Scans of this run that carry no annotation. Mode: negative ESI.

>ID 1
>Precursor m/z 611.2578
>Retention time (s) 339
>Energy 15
# m/e | Intensity
115.9178 | 27
151.9256 | 18
446.0454 | 38
457.6722 | 25
461.1368 | 34
530.0955 | 17
535.2415 | 18
543.2732 | 93
565.2551 | 100
566.2603 | 59
$$$$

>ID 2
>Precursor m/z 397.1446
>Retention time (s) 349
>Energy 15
# m/e | Intensity
85.0292 | 100
113.0234 | 66
133.0139 | 31
141.1198 | 34
159.1141 | 43
159.1189 | 70
175.0242 | 33
177.0431 | 29
219.1010 | 37
235.1312 | 28
$$$$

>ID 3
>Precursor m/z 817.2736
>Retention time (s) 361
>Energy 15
# m/e | Intensity
239.1659 | 36
274.0147 | 53
496.2304 | 40
503.2233 | 42
532.2118 | 35
541.2626 | 100
642.2554 | 48
643.1420 | 52
673.1433 | 40
771.1357 | 37
$$$$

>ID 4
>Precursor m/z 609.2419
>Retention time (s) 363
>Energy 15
# m/e | Intensity
503.2164 | 18
533.2291 | 100
534.2316 | 29
535.2373 | 10
541.2572 | 52
542.2633 | 16
545.2269 | 5
563.2358 | 6
565.2441 | 6
$$$$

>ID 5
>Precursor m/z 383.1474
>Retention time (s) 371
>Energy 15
# m/e | Intensity
96.9599 | 48
98.9558 | 2
383.1473 | 100
$$$$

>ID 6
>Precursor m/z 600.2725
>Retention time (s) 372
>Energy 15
# m/e | Intensity
177.1264 | 32
289.1039 | 39
343.1512 | 19
356.1446 | 31
465.2221 | 40
531.1976 | 18
531.2116 | 43
540.2438 | 23
541.2560 | 21
600.2733 | 100
$$$$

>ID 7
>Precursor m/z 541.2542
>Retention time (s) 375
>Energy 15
# m/e | Intensity
85.0296 | 1
87.0090 | 1
113.0240 | 1
275.1961 | 1
301.1755 | 1
335.2130 | 1
335.2215 | 1
336.2211 | 1
366.1845 | 1
541.2545 | 100
$$$$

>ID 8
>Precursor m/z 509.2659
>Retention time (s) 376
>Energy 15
# m/e | Intensity
85.0290 | 19
113.0243 | 22
232.0644 | 13
333.2034 | 16
335.2161 | 8
441.1515 | 33
442.1516 | 21
443.1642 | 14
465.2803 | 9
509.2674 | 100
$$$$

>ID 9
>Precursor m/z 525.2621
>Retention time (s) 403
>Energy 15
# m/e | Intensity
319.2226 | 2
446.2843 | 44
447.2882 | 10
448.2956 | 4
525.2612 | 100
$$$$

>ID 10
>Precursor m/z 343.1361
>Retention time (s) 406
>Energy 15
# m/e | Intensity
85.0297 | 8
95.0123 | 6
166.9379 | 6
167.1073 | 100
168.1130 | 7
169.1236 | 8
206.1188 | 5
281.1573 | 5
297.1135 | 5
327.2154 | 12
$$$$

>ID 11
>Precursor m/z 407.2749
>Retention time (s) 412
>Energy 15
# m/e | Intensity
113.0264 | 3
139.1130 | 8
183.1017 | 5
271.2053 | 10
284.2043 | 5
297.2196 | 3
343.2645 | 8
344.2189 | 5
363.2888 | 5
407.2758 | 100
$$$$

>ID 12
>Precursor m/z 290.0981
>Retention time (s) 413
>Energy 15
# m/e | Intensity
121.0985 | 100
148.1124 | 97
201.1222 | 100
213.1472 | 66
222.1079 | 62
222.1160 | 55
244.8406 | 66
245.8824 | 59
247.1310 | 59
$$$$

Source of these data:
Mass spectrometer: Waters SYNAPT G2-S
